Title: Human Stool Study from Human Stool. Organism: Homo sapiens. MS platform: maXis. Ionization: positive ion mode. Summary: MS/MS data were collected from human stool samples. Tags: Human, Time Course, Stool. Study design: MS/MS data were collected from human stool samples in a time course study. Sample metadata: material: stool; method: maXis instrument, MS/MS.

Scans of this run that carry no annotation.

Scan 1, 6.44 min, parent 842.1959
data <- data.frame(m_z = c(102.060, 113.051, 117.082, 124.071, 131.060, 133.076, 134.078, 146.082, 155.086, 159.088, 168.093, 175.082, 177.098, 178.101, 190.105, 199.108, 221.120, 265.143),
  int = c(38, 6, 10, 44, 7, 100, 7, 30, 26, 5, 9, 9, 56, 5, 6, 10, 15, 4))

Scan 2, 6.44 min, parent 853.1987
data <- data.frame(m_z = c(102.060, 111.065, 113.051, 117.082, 124.071, 131.060, 133.076, 134.079, 146.082, 155.087, 168.093, 175.082, 177.098, 178.101, 190.104, 199.110, 221.121, 265.145),
  int = c(38, 4, 5, 7, 39, 7, 100, 5, 29, 22, 12, 9, 62, 5, 5, 9, 14, 4))

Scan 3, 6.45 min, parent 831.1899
data <- data.frame(m_z = c(102.060, 111.064, 113.049, 117.082, 124.071, 131.059, 133.076, 134.079, 146.082, 155.087, 159.089, 168.093, 175.082, 177.098, 178.100, 199.108, 221.120, 265.145),
  int = c(38, 4, 8, 9, 48, 6, 100, 8, 39, 23, 6, 17, 8, 58, 5, 9, 13, 5))

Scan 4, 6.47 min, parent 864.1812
data <- data.frame(m_z = c(102.057, 111.062, 113.047, 117.079, 124.067, 131.056, 133.072, 134.075, 146.078, 155.082, 168.088, 175.077, 177.093, 178.095, 190.099, 199.104, 221.115, 265.135),
  int = c(38, 4, 5, 8, 33, 9, 100, 5, 29, 20, 13, 8, 55, 5, 5, 8, 14, 5))

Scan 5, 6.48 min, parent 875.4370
data <- data.frame(m_z = c(102.057, 113.048, 117.079, 124.068, 131.056, 133.072, 134.075, 146.078, 155.082, 159.084, 166.072, 168.088, 175.077, 177.093, 178.095, 190.099, 199.103, 221.115),
  int = c(35, 6, 7, 37, 8, 100, 6, 30, 21, 4, 4, 13, 11, 65, 5, 7, 8, 14))

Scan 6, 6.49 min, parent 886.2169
data <- data.frame(m_z = c(102.060, 113.051, 117.081, 124.071, 131.059, 133.075, 134.079, 146.081, 155.086, 159.088, 168.093, 175.082, 177.097, 190.104, 199.109, 219.105, 221.120, 265.143),
  int = c(33, 6, 7, 39, 10, 100, 7, 27, 20, 6, 9, 9, 56, 5, 7, 5, 15, 5))

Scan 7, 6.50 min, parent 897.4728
data <- data.frame(m_z = c(102.060, 117.082, 124.071, 131.059, 133.075, 134.079, 144.065, 146.082, 155.086, 159.088, 168.093, 175.082, 177.098, 178.101, 190.104, 199.108, 221.120, 265.143),
  int = c(34, 8, 35, 7, 100, 6, 6, 31, 23, 5, 12, 9, 62, 5, 5, 10, 15, 5))

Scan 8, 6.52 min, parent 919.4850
data <- data.frame(m_z = c(102.060, 113.051, 117.082, 124.071, 131.060, 133.076, 134.079, 146.081, 155.086, 159.089, 166.076, 168.093, 175.082, 177.098, 178.102, 199.109, 221.120, 265.144),
  int = c(34, 6, 9, 34, 8, 100, 7, 32, 18, 6, 6, 16, 10, 59, 6, 8, 19, 6))

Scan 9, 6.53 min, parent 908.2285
data <- data.frame(m_z = c(102.060, 113.051, 117.081, 124.071, 131.059, 133.076, 134.078, 144.066, 146.081, 155.087, 159.089, 168.094, 175.081, 177.097, 190.105, 199.109, 221.120, 265.142),
  int = c(36, 6, 6, 32, 8, 100, 7, 6, 34, 18, 6, 11, 10, 64, 7, 7, 17, 9))

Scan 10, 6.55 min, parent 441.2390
data <- data.frame(m_z = c(121.093, 124.073, 171.106, 175.096, 180.054, 203.069, 207.081, 208.046, 276.020, 284.062, 301.139, 312.083, 313.081, 315.146, 336.027, 343.132, 408.062, 426.164),
  int = c(11, 10, 10, 16, 11, 9, 10, 100, 12, 11, 11, 33, 14, 10, 10, 9, 12, 9))

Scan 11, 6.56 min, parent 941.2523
data <- data.frame(m_z = c(102.061, 113.053, 117.083, 124.072, 131.060, 133.076, 134.081, 144.066, 146.083, 155.088, 166.078, 168.095, 175.083, 177.100, 178.103, 190.107, 199.111, 221.122),
  int = c(31, 6, 9, 32, 10, 100, 6, 8, 30, 22, 8, 18, 11, 65, 6, 7, 7, 18))

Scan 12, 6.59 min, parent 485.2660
data <- data.frame(m_z = c(102.061, 111.068, 124.074, 133.076, 137.058, 138.016, 146.085, 150.077, 155.089, 159.103, 168.096, 175.140, 177.102, 185.118, 221.128, 233.054, 251.057, 428.283),
  int = c(66, 15, 22, 100, 16, 13, 28, 17, 28, 13, 18, 13, 70, 15, 18, 17, 13, 13))
